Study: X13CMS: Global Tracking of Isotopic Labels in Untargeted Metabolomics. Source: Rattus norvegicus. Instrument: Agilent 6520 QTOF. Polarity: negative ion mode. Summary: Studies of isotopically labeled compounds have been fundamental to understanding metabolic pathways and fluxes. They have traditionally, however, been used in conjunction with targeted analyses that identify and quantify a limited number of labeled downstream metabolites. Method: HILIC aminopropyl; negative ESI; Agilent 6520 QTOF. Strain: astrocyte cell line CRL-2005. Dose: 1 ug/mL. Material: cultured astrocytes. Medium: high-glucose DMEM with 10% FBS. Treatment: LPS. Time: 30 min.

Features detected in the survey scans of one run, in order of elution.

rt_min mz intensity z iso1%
34.55 195.047 3.7e3 - -
34.55 644.172 3.4e3 - -
34.55 483.089 3.3e3 - -
34.55 167.033 3.2e3 - -
34.55 548.185 3.1e3 - -
34.55 449.103 2.6e3 - -
34.57 280.035 6.0e3 - -
34.57 427.123 3.6e3 - -
34.59 180.950 5.8e3 - -
34.59 425.141 5.3e3 - -
34.59 274.102 3.2e3 - -
34.59 521.073 2.7e3 - -
34.60 279.046 2.3e3 - -
34.62 266.039 3.0e3 - -
34.63 78.960 1.1e4 - -
34.70 144.976 4.4e3 - -
34.70 304.112 2.7e3 - -
34.73 154.060 2.8e3 - -
34.74 179.049 2.8e3 - -
34.82 174.958 2.5e3 - -
34.96 130.085 2.5e3 - -
34.96 192.954 2.2e3 - -
34.98 274.058 3.4e3 - -
35.04 143.030 2.3e3 - -
35.05 174.957 3.2e3 - -
35.18 232.973 2.2e3 - -
35.40 143.030 2.3e3 - -
35.40 114.980 2.3e3 - -
35.41 215.031 3.2e3 - -
35.41 248.075 2.9e3 - -
35.46 232.971 2.3e3 - -
35.52 166.956 2.2e3 - -
35.57 56.996 9.5e3 - -
35.63 122.967 3.4e3 - -
35.66 100.985 8.5e3 - -
35.74 239.014 2.6e3 - -
35.77 442.107 2.3e3 - -
35.88 232.970 2.4e3 - -
35.90 116.959 6.1e3 - -
36.10 194.904 6.8e3 - -
36.10 194.931 4.6e3 - -
36.13 143.031 2.2e3 - -
36.23 154.025 2.2e3 - -
36.24 261.109 4.2e3 - -
36.29 194.911 7.1e3 - -
36.32 176.043 2.8e3 - -
36.41 328.055 6.4e3 - -
36.41 308.073 4.1e3 - -
36.43 143.031 2.2e3 - -
36.46 194.904 7.5e3 - -
36.46 247.041 3.5e3 - -
36.49 194.930 4.7e3 - -
36.60 196.991 2.2e3 - -
36.65 232.971 3.3e3 - -
36.76 194.910 7.8e3 - -
36.76 179.048 3.1e3 - -
36.98 330.077 2.4e3 - -
37.21 199.967 4.9e3 - -
37.21 271.083 2.4e3 - -
37.24 133.011 2.3e3 - -
37.49 296.045 3.1e3 - -
37.56 297.038 3.5e3 - -
37.56 143.032 2.3e3 - -
37.57 375.027 6.6e3 - -
37.57 317.021 2.9e3 - -
37.68 667.182 2.9e3 1 39
38.27 232.922 8.2e3 - -
38.29 179.046 2.9e3 - -
38.37 259.126 3.5e3 - -
38.40 134.972 7.2e3 - -
38.40 310.899 2.9e3 - -
38.42 192.067 2.7e3 - -
38.45 245.111 4.5e3 - -
38.56 340.056 2.9e3 - -
38.60 231.096 7.6e3 - -
38.62 203.065 3.4e3 - -
38.63 195.908 2.5e3 - -
38.67 114.999 2.4e3 - -
38.71 173.956 6.0e3 - -
38.73 480.126 2.9e3 - -
38.74 292.890 2.7e3 - -
38.76 154.946 7.6e3 - -
38.76 189.050 4.7e3 - -
38.77 174.952 7.3e3 - -
38.77 116.927 6.6e3 - -
38.79 233.074 4.1e3 - -
38.82 272.881 4.8e3 - -
38.85 274.059 2.6e3 - -
38.88 145.006 2.4e3 - -
38.92 365.134 2.6e3 - -
38.93 210.026 1.1e4 - -
38.93 195.906 2.8e3 - -
38.95 192.060 2.6e3 - -
38.96 179.045 2.9e3 - -
38.99 267.088 4.3e3 - -
38.99 32.980 2.9e3 - -
39.01 188.054 5.1e3 - -
39.01 585.028 4.1e3 1 39
39.01 288.974 2.5e3 - -
39.03 379.093 7.3e3 - -
39.03 219.063 2.4e3 - -
39.04 667.182 1.0e4 1 39
39.04 351.099 9.8e3 1 23
39.04 545.156 4.4e3 1 39
39.04 159.065 3.2e3 - -
39.06 431.064 3.3e3 - -
39.06 292.099 2.3e3 - -
39.06 689.165 2.3e3 - -
39.07 218.065 4.6e3 - -
39.09 685.192 5.2e3 1 36
39.09 371.044 3.6e3 - -
39.09 525.062 2.8e3 - -
39.10 239.058 6.7e3 - -
39.10 229.132 6.3e3 - -
39.10 509.050 2.4e3 - -
39.12 174.040 6.9e3 - -
39.12 373.080 5.0e3 - -
39.13 309.109 6.4e3 - -
39.20 192.067 2.4e3 - -
39.21 99.042 3.4e3 - -
39.23 300.046 2.6e3 - -
39.24 189.069 2.9e3 - -
39.31 145.049 2.6e3 - -
39.32 131.034 8.2e3 - -
39.37 238.977 5.2e3 - -
39.37 179.043 2.3e3 - -
39.53 139.000 7.0e3 - -
39.57 194.936 3.1e3 - -
39.60 71.014 3.5e3 - -
39.65 135.017 6.2e3 - -
39.65 99.042 3.6e3 - -
39.71 229.009 4.0e3 - -
39.71 143.031 2.9e3 - -
39.81 194.933 3.2e3 - -
39.87 289.030 8.2e3 - -
39.89 644.022 3.2e3 - -
39.95 268.993 2.3e3 - -
39.99 179.043 2.6e3 - -
40.01 447.058 8.3e3 1 20
40.04 112.039 1.0e4 - -
40.04 266.938 8.7e3 - -
40.04 138.970 8.3e3 - -
40.04 191.018 6.0e3 - -
40.04 149.008 4.3e3 - -
40.04 336.996 2.3e3 - -
40.06 302.007 2.6e3 - -
40.06 362.924 2.5e3 - -
40.06 225.984 2.3e3 - -
40.07 210.910 7.8e3 - -
40.07 282.943 7.1e3 - -
40.07 342.909 4.7e3 - -
40.07 344.914 2.3e3 - -
40.07 244.991 2.2e3 - -
40.10 288.886 7.0e3 - -
40.10 208.952 3.7e3 - -
40.12 587.023 6.2e3 1 23
40.12 136.988 3.0e3 - -
40.12 261.011 2.8e3 - -
40.14 356.987 6.3e3 - -
40.15 535.031 2.3e3 - -
40.18 282.017 8.1e3 2 23
40.20 545.025 2.9e3 - -
40.24 684.992 2.3e3 - -
40.28 195.926 4.5e3 - -
40.28 663.008 3.9e3 - -
40.29 178.962 4.1e3 - -
40.31 643.006 2.2e3 - -
40.32 314.876 5.5e3 - -
40.32 97.960 5.3e3 - -
40.32 232.916 3.2e3 - -
40.34 336.857 3.0e3 - -
40.35 218.905 2.7e3 - -
40.35 330.879 2.4e3 - -
40.37 232.882 4.1e3 - -
40.39 420.011 2.9e3 - -
40.40 179.040 2.2e3 - -
40.42 322.041 7.7e3 - -
40.45 254.906 3.1e3 - -
40.46 175.937 3.1e3 - -
40.46 334.862 2.4e3 - -
40.49 287.983 2.8e3 - -
40.51 274.894 2.8e3 - -
40.53 254.910 3.0e3 - -
40.54 348.900 2.5e3 - -
40.56 270.923 8.0e3 - -
40.56 138.983 4.9e3 - -
40.56 292.896 3.2e3 - -
40.56 261.007 3.2e3 - -
40.56 188.971 3.0e3 - -
40.57 190.016 9.7e3 - -
40.59 417.068 5.3e3 - -
40.59 60.994 4.0e3 - -
40.59 427.125 3.2e3 - -
40.59 149.008 3.0e3 - -
40.60 166.013 4.1e3 - -
40.67 292.891 4.0e3 - -
40.70 232.922 8.4e3 - -
40.70 116.928 4.7e3 - -
40.79 626.189 3.6e3 - -
40.79 146.020 3.3e3 - -
40.89 136.982 2.3e3 - -
40.90 254.973 3.3e3 - -
40.93 368.034 2.5e3 - -
40.96 444.027 3.2e3 - -
40.98 424.028 2.9e3 - -
41.01 255.111 4.5e3 - -
41.03 265.080 2.2e3 - -
41.06 334.092 2.4e3 - -
41.15 136.982 2.5e3 - -
41.22 196.920 3.6e3 - -
41.22 121.029 3.3e3 - -
41.22 166.018 2.8e3 - -
41.28 272.881 5.1e3 - -
41.31 136.979 2.5e3 - -
41.45 61.989 4.5e3 - -
41.48 310.899 3.7e3 - -
41.50 179.043 2.9e3 - -
41.51 370.865 2.2e3 - -
41.54 208.933 4.2e3 - -
41.56 196.923 3.6e3 - -
41.62 236.021 5.6e3 - -
41.70 236.910 2.4e3 - -
41.73 112.936 1.1e4 - -
41.73 118.950 4.0e3 - -
41.75 175.945 5.1e3 - -
41.75 274.879 4.4e3 - -
41.82 216.926 1.0e4 - -
41.84 198.916 3.2e3 - -
41.86 412.875 2.3e3 - -
41.89 292.919 6.7e3 - -
41.90 178.970 7.0e3 - -
41.93 254.915 8.5e3 - -
41.93 196.913 5.6e3 - -
41.93 214.937 5.3e3 - -
41.93 98.970 2.8e3 - -
41.95 314.887 1.1e4 - -
41.95 352.852 2.7e3 - -
41.95 294.890 2.5e3 - -
42.01 434.817 3.1e3 - -
42.01 236.908 2.8e3 - -
42.04 392.856 3.3e3 - -
42.06 386.029 5.6e3 - -
42.06 374.845 4.3e3 - -
42.06 588.069 2.5e3 - -
42.14 196.917 4.4e3 - -
42.15 332.893 2.9e3 - -
42.15 292.909 2.8e3 - -
42.17 270.929 2.3e3 - -
42.18 236.910 2.4e3 - -
42.22 408.875 7.8e3 1 21
42.22 390.865 7.0e3 - -
42.22 348.908 4.4e3 - -
42.23 253.922 3.7e3 - -
42.23 313.888 2.9e3 - -
42.25 426.885 4.6e3 - -
42.25 486.852 3.3e3 - -
42.26 191.018 8.0e3 - -
42.26 372.857 4.0e3 - -
42.26 291.028 3.5e3 - -
42.26 136.988 2.7e3 - -
42.26 331.897 2.6e3 - -
42.37 112.039 9.0e3 - -
42.40 88.987 6.8e3 - -
42.40 136.977 2.3e3 - -
42.42 210.927 2.9e3 - -
42.43 190.016 9.1e3 - -
42.43 143.031 2.4e3 - -
42.53 194.938 1.0e4 - -
42.64 709.114 7.4e3 - -
42.65 195.032 2.6e3 - -
42.67 731.096 3.8e3 - -
42.68 143.032 2.2e3 - -
42.70 136.984 2.7e3 - -
42.72 649.093 3.7e3 - -
42.73 316.056 3.1e3 - -
42.76 192.067 2.5e3 - -
42.76 271.083 2.3e3 - -
42.78 655.102 3.4e3 - -
42.78 306.565 2.5e3 - -
42.81 195.905 2.7e3 - -
43.01 210.928 3.3e3 - -
43.04 179.043 2.4e3 - -
43.08 179.045 2.6e3 - -
43.33 179.047 2.4e3 - -
43.51 194.909 1.0e4 - -
43.51 179.045 2.6e3 - -
43.56 272.881 3.4e3 - -
43.65 362.047 4.9e3 - -
43.67 194.910 9.3e3 - -
43.70 247.040 4.5e3 - -
43.83 196.992 2.2e3 - -
43.92 254.956 2.5e3 - -
44.48 210.925 2.2e3 - -
44.51 261.066 2.4e3 - -
44.62 232.971 6.7e3 - -
44.70 194.921 4.3e3 - -
44.75 233.922 3.0e3 - -
